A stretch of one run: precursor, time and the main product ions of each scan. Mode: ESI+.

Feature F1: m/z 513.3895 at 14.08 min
|mz|I(rel)|
|-----|-----|
|133.0212|29|
|147.0386|6|
|267.1490|3|
|277.0298|2|
|296.1904|2|
|314.2996|2|
|411.3300|2|
|425.3363|8|
|472.7510|2|
|472.8333|3|
|496.4070|2|
|511.3797|3|
|511.8162|3|
|513.3875|100|

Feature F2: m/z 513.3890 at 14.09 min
|mz|I(rel)|
|-----|-----|
|133.0237|25|
|146.0856|2|
|147.0426|2|
|190.2092|2|
|256.2734|2|
|340.3757|2|
|384.1520|2|
|411.2530|2|
|426.3490|2|
|429.1985|2|
|448.8883|2|
|472.8465|2|
|511.4061|2|
|513.3882|100|

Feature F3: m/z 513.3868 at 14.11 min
|mz|I(rel)|
|-----|-----|
|86.1055|3|
|119.0088|3|
|133.0229|12|
|151.0322|3|
|252.2609|2|
|300.2966|3|
|411.3400|2|
|449.2625|2|
|449.9839|2|
|465.3787|3|
|496.4142|2|
|503.8709|2|
|511.3960|3|
|513.3885|100|

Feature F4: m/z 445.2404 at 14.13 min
|mz|I(rel)|
|-----|-----|
|150.0919|6|
|197.0746|6|
|289.2925|4|
|378.8615|6|
|379.9464|5|
|396.9845|4|
|399.2441|5|
|427.3570|4|
|438.8369|6|
|441.7039|5|
|443.0720|5|
|443.2133|14|
|443.3313|13|
|445.2394|100|

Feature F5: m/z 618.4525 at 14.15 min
|mz|I(rel)|
|-----|-----|
|150.0864|6|
|188.1055|7|
|252.1399|6|
|307.1384|7|
|447.2903|6|
|573.4371|12|
|575.4230|8|
|576.4329|6|
|590.4517|8|
|602.4480|6|
|615.5208|14|
|615.5765|14|
|616.4736|10|
|618.4487|100|

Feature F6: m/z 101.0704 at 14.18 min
|mz|I(rel)|
|-----|-----|
|98.0043|9|
|101.0716|100|

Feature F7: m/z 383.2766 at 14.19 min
|mz|I(rel)|
|-----|-----|
|87.0419|6|
|203.1298|15|
|242.2510|4|
|242.2810|6|
|268.2150|5|
|307.1491|5|
|338.2765|7|
|338.3405|16|
|341.1960|13|
|381.0628|6|
|381.1445|5|
|381.2381|6|
|381.2637|11|
|383.2751|100|

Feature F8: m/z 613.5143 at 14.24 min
|mz|I(rel)|
|-----|-----|
|204.1049|5|
|254.2500|5|
|263.1605|21|
|335.2393|4|
|513.4362|6|
|534.2214|6|
|559.5114|8|
|575.4330|5|
|590.4388|4|
|610.5402|4|
|611.3934|31|
|611.5237|11|
|611.8878|10|
|613.5156|100|

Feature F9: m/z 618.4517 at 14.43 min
|mz|I(rel)|
|-----|-----|
|135.0829|4|
|151.0754|16|
|175.1116|7|
|176.0697|20|
|188.0714|10|
|352.1489|3|
|427.3563|4|
|575.4339|8|
|590.4514|21|
|591.4514|7|
|604.4706|8|
|615.5965|4|
|616.4280|4|
|618.4535|100|

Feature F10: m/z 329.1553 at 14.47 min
|mz|I(rel)|
|-----|-----|
|101.0672|10|
|109.1012|7|
|111.0790|7|
|113.0606|9|
|212.1955|7|
|262.8898|12|
|266.1307|7|
|283.1598|8|
|286.9911|8|
|287.9158|15|
|313.0114|8|
|326.9675|8|
|327.1880|11|
|329.1586|100|

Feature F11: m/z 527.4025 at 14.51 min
|mz|I(rel)|
|-----|-----|
|125.0600|4|
|133.0238|37|
|135.0779|4|
|234.1103|3|
|280.1814|4|
|283.1479|4|
|353.2126|3|
|439.3471|9|
|512.3463|4|
|524.3231|13|
|524.5049|4|
|524.8089|6|
|525.3235|8|
|527.4031|100|

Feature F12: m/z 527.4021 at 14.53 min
|mz|I(rel)|
|-----|-----|
|133.0214|25|
|177.1166|2|
|281.8008|2|
|434.7536|2|
|439.3522|6|
|457.2482|2|
|488.3485|2|
|524.2810|3|
|524.4183|2|
|524.4797|2|
|524.6142|2|
|525.3247|5|
|525.4592|4|
|527.4065|100|

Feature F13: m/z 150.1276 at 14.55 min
|mz|I(rel)|
|-----|-----|
|82.9260|8|
|82.9481|5|
|91.0538|5|
|135.1031|13|
|136.1033|8|
|150.1253|100|

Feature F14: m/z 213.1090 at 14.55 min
|mz|I(rel)|
|-----|-----|
|92.9037|7|
|130.0860|48|
|153.1604|9|
|185.0428|7|
|213.1083|100|

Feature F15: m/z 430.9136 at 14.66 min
|mz|I(rel)|
|-----|-----|
|90.9760|51|
|109.0984|11|
|158.9630|33|
|162.9997|9|
|221.2226|9|
|226.9480|100|
|294.9330|9|
|296.8619|9|
|326.1600|10|
|362.9162|13|
|427.8670|11|
|428.2899|10|
|428.3213|10|
|429.2811|15|

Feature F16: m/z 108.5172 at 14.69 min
|mz|I(rel)|
|-----|-----|
|78.9969|41|
|95.9363|23|
|96.0104|36|
|97.0105|58|
|97.9479|27|
|98.0133|100|
|100.0128|31|
|106.0140|94|
|107.0163|70|

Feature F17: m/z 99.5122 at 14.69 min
|mz|I(rel)|
|-----|-----|
|74.9369|4|
|76.9151|5|
|78.9991|7|
|88.0038|33|
|89.0037|12|
|97.0099|100|
|97.9118|3|
|98.0063|19|

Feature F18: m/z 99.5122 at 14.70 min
|mz|I(rel)|
|-----|-----|
|74.9378|6|
|78.9997|2|
|87.0045|14|
|88.0045|53|
|89.0029|7|
|89.0618|2|
|89.9505|4|
|92.9477|8|
|96.0098|8|
|97.0091|100|
|98.0071|23|

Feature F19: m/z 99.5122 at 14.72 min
|mz|I(rel)|
|-----|-----|
|76.9328|3|
|87.0040|25|
|88.0045|25|
|88.0232|6|
|89.0034|10|
|90.8631|3|
|92.9473|3|
|96.0082|8|
|97.0093|100|
|97.0980|3|
|98.0065|18|

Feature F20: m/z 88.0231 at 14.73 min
|mz|I(rel)|
|-----|-----|
|77.0053|100|
|78.0003|85|
|86.0070|79|

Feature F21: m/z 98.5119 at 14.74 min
|mz|I(rel)|
|-----|-----|
|79.0038|8|
|86.0068|6|
|87.0041|55|
|87.9440|4|
|88.0050|21|
|88.0205|5|
|89.0018|6|
|96.0094|100|
|97.0093|49|

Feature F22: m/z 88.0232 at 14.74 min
|mz|I(rel)|
|-----|-----|
|86.0066|100|

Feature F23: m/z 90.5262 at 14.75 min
|mz|I(rel)|
|-----|-----|
|79.0205|20|
|87.0040|100|
|87.0331|7|
|88.0041|45|
|88.0226|72|
|88.1006|3|
|89.0003|7|

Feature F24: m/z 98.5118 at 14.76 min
|mz|I(rel)|
|-----|-----|
|78.0029|9|
|86.0065|9|
|86.9282|7|
|87.0046|64|
|87.0598|4|
|87.9996|6|
|88.0247|18|
|90.9473|8|
|95.0147|11|
|96.0103|100|
|97.0112|55|

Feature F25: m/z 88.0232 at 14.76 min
|mz|I(rel)|
|-----|-----|
|86.0076|100|
|88.0218|100|

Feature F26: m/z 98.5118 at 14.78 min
|mz|I(rel)|
|-----|-----|
|77.9978|12|
|86.0061|6|
|87.0038|100|
|88.0035|5|
|88.0277|8|
|88.9500|5|
|89.9376|4|
|91.0289|7|
|95.0105|10|
|96.0097|84|
|96.9558|6|
|97.0104|32|

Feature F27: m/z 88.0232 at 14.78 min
|mz|I(rel)|
|-----|-----|
|77.9979|93|
|86.0068|100|

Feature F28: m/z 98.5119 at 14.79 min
|mz|I(rel)|
|-----|-----|
|79.0191|5|
|81.9575|4|
|86.0065|9|
|87.0042|100|
|88.0023|6|
|88.1015|4|
|90.9490|8|
|95.0106|5|
|95.0336|5|
|96.0088|85|
|96.0331|5|
|97.0089|8|

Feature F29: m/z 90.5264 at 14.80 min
|mz|I(rel)|
|-----|-----|
|78.0013|10|
|78.9927|6|
|79.0179|8|
|87.0045|100|
|88.0025|14|
|88.0234|18|

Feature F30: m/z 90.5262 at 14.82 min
|mz|I(rel)|
|-----|-----|
|77.9980|13|
|82.0122|2|
|86.9739|3|
|87.0041|100|
|87.0844|2|
|88.0021|6|
|88.0237|24|

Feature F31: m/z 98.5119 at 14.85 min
|mz|I(rel)|
|-----|-----|
|77.9975|4|
|86.0078|3|
|87.0038|91|
|90.9472|5|
|95.0119|8|
|95.9657|2|
|96.0091|100|
|97.0110|4|

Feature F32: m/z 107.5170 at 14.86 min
|mz|I(rel)|
|-----|-----|
|80.9932|7|
|86.0061|100|
|87.0016|57|
|95.0119|23|
|95.0744|5|
|96.0095|31|
|96.0323|4|
|98.0147|10|
|98.1372|6|

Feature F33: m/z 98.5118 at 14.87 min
|mz|I(rel)|
|-----|-----|
|77.9982|3|
|86.0055|9|
|87.0037|99|
|88.0072|2|
|90.9476|7|
|95.0117|5|
|96.0091|100|

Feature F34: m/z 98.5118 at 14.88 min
|mz|I(rel)|
|-----|-----|
|77.9986|10|
|86.0086|4|
|87.0039|91|
|90.0061|2|
|90.9470|11|
|95.0105|6|
|96.0093|100|

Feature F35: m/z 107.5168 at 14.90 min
|mz|I(rel)|
|-----|-----|
|75.0115|8|
|85.8826|17|
|86.0051|53|
|87.0033|79|
|88.9335|12|
|88.9518|10|
|89.0102|9|
|93.0187|23|
|95.0109|100|
|95.0426|9|
|96.0112|45|
|97.0066|11|
|98.0134|10|
|99.9511|9|

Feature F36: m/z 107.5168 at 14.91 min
|mz|I(rel)|
|-----|-----|
|81.0354|9|
|86.0065|100|
|87.0039|30|
|89.0574|6|
|95.0113|96|
|96.0064|23|
|98.0172|9|
|99.0104|7|
|101.9254|8|
|104.0147|6|
|105.0136|9|

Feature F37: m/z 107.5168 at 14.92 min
|mz|I(rel)|
|-----|-----|
|77.0021|16|
|86.0052|100|
|86.1021|29|
|87.0047|60|
|95.0094|20|
|95.0275|29|
|96.0097|54|
|96.9393|12|
|97.9513|18|
|98.0158|49|
|99.0119|33|
|99.9465|10|
|104.0162|16|

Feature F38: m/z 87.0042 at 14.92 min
|mz|I(rel)|
|-----|-----|
|74.9314|57|
|76.9981|34|
|87.0043|100|

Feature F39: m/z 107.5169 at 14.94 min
|mz|I(rel)|
|-----|-----|
|77.0021|14|
|82.0624|9|
|85.9440|9|
|86.0060|100|
|87.0048|56|
|93.0196|14|
|95.0109|76|
|95.1328|14|
|96.0107|18|
|97.9523|16|
|98.0119|15|
|99.0037|8|
|105.0126|13|

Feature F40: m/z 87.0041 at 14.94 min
|mz|I(rel)|
|-----|-----|
|77.0014|52|
|87.0044|100|

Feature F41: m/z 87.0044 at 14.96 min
|mz|I(rel)|
|-----|-----|
|78.0000|9|
|82.9484|3|
|87.0042|100|

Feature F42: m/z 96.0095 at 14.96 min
|mz|I(rel)|
|-----|-----|
|77.9990|13|
|86.0078|3|
|87.0039|100|
|88.9533|2|
|90.9492|7|
|96.0091|52|

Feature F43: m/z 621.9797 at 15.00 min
|mz|I(rel)|
|-----|-----|
|245.9340|100|
|250.9330|55|
|254.9224|65|
|277.7686|49|
|285.9537|60|
|289.9451|88|
|290.9228|78|
|309.9535|65|
|313.9433|54|
|331.9480|62|
|475.9987|51|
|513.9340|52|
|544.8965|58|
|558.0161|65|

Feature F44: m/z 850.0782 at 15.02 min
|mz|I(rel)|
|-----|-----|
|154.9982|8|
|175.9858|9|
|319.9348|10|
|359.9455|12|
|451.9459|9|
|471.9511|8|
|523.9514|9|
|543.9548|17|
|563.9710|9|
|655.9808|15|
|675.9785|39|
|693.9903|11|
|808.0009|100|
|808.9956|24|

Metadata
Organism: Mus musculus
Mass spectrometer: Bruker impact HD (Q-TOF)
Preparation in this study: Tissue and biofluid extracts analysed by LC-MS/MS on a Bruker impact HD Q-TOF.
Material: feces
Time: embryonic day 17.5
Treatment: saline (vehicle control)
Study: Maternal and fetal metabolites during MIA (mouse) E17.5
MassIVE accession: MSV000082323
